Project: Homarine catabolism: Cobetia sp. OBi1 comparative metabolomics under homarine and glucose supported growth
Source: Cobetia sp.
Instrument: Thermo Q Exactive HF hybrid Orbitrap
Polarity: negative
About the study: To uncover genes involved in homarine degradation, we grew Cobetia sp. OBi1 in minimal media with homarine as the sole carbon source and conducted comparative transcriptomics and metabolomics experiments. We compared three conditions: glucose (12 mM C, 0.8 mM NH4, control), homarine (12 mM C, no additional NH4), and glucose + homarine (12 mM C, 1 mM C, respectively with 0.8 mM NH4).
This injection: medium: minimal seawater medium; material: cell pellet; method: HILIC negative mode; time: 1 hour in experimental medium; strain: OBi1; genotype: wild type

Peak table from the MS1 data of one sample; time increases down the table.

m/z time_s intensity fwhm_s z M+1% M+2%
211.062 1105 3.1e4 29 - - -
258.081 1105 3.0e4 21 - - -
137.046 1106 6.0e4 5 - - -
229.084 1106 3.1e4 10 - - -
90.009 1107 2.4e5 29 - - -
96.019 1107 4.6e4 27 - - -
180.041 1107 3.1e4 12 - - -
109.941 1108 7.4e4 144 - - -
95.975 1108 4.0e4 47 - - -
111.936 1108 3.6e4 37 - - -
132.029 1108 3.6e4 16 - - -
128.009 1108 3.0e4 51 - - -
300.904 1109 3.4e4 7 - - -
76.003 1110 2.0e5 8 - - -
93.020 1110 7.6e4 16 - - -
243.100 1110 6.5e4 16 - - -
126.030 1110 6.1e4 51 - - -
117.020 1110 6.1e4 11 - - -
94.040 1110 4.8e4 37 - - -
172.051 1110 4.7e4 44 - - -
182.057 1110 4.1e4 24 - - -
170.046 1110 3.8e4 25 - - -
199.073 1110 3.7e4 26 - - -
100.998 1110 3.7e4 10 - - -
255.100 1110 3.6e4 19 - - -
112.050 1110 3.4e4 9 - - -
121.003 1110 3.2e4 11 - - -
241.084 1110 3.1e4 8 - - -
215.094 1110 3.1e4 14 - - -
105.018 1111 6.7e4 132 - - -
61.027 1112 6.1e4 14 - - -
61.009 1113 5.0e4 21 - - -
176.941 1114 3.2e4 55 - - -
320.896 1114 3.2e4 17 - - -
172.976 1114 3.0e4 11 - - -
96.976 1116 2.8e5 5 - - -
195.051 1116 3.0e4 32 - - -
121.028 1119 1.6e5 16 - - -
61.027 1120 5.3e4 21 - - -
116.024 1121 1.6e5 17 - - -
119.024 1121 1.4e5 35 - - -
110.043 1121 1.2e5 55 - - -
94.003 1121 1.2e5 10 - - -
146.071 1121 1.1e5 62 1 17 -
100.003 1121 1.1e5 68 - - -
117.020 1121 7.8e4 5 - - -
80.024 1121 6.5e4 8 - - -
135.067 1121 6.4e4 29 - - -
92.032 1121 5.6e4 38 - - -
167.057 1121 5.2e4 19 - - -
155.035 1121 5.0e4 7 - - -
135.038 1121 4.1e4 42 - - -
207.088 1121 4.1e4 60 - - -
156.041 1121 3.8e4 30 - - -
188.093 1121 3.8e4 48 - - -
114.055 1121 3.7e4 33 - - -
140.993 1121 3.5e4 53 - - -
158.055 1121 3.3e4 9 - - -
241.084 1121 3.1e4 20 - - -
182.057 1121 3.1e4 5 - - -
168.077 1122 3.9e4 35 - - -
143.107 1123 1.1e5 343 - - -
98.966 1123 1.1e5 17 - - -
139.975 1123 3.3e4 25 - - -
84.044 1123 3.2e4 18 - - -
212.133 1124 5.0e4 26 - - -
93.020 1124 4.7e4 10 - - -
224.930 1124 3.7e4 38 - - -
187.081 1124 3.3e4 8 - - -
171.019 1124 3.1e4 32 - - -
96.976 1125 2.7e5 17 - - -
155.946 1125 3.7e4 12 - - -
186.933 1126 3.6e4 25 - - -
94.994 1126 3.1e4 106 - - -
208.934 1131 4.9e4 8 - - -
118.941 1132 1.5e5 8 - - -
146.045 1132 1.2e5 6 - - -
98.955 1132 1.0e5 8 - - -
125.899 1132 9.0e4 17 - - -
80.916 1132 7.2e4 10 - - -
158.934 1132 6.7e4 6 - - -
131.082 1132 6.2e4 29 - - -
272.883 1132 4.8e4 17 - - -
136.939 1132 3.7e4 4 - - -
224.906 1132 3.4e4 10 - - -
191.019 1132 3.4e4 19 - - -
245.087 1133 6.1e4 31 - - -
61.036 1133 5.4e4 77 - - -
156.996 1133 3.2e4 43 - - -
205.094 1134 1.1e5 28 - - -
358.881 1134 3.4e4 18 - - -
138.030 1135 8.6e4 61 - - -
210.078 1135 5.6e4 55 - - -
229.084 1135 4.2e4 18 - - -
220.084 1135 3.9e4 23 - - -
219.088 1135 3.9e4 26 - - -
192.077 1135 3.6e4 9 - - -
136.014 1135 3.1e4 30 - - -
91.039 1135 3.0e4 58 - - -
173.104 1136 3.1e5 28 - - -
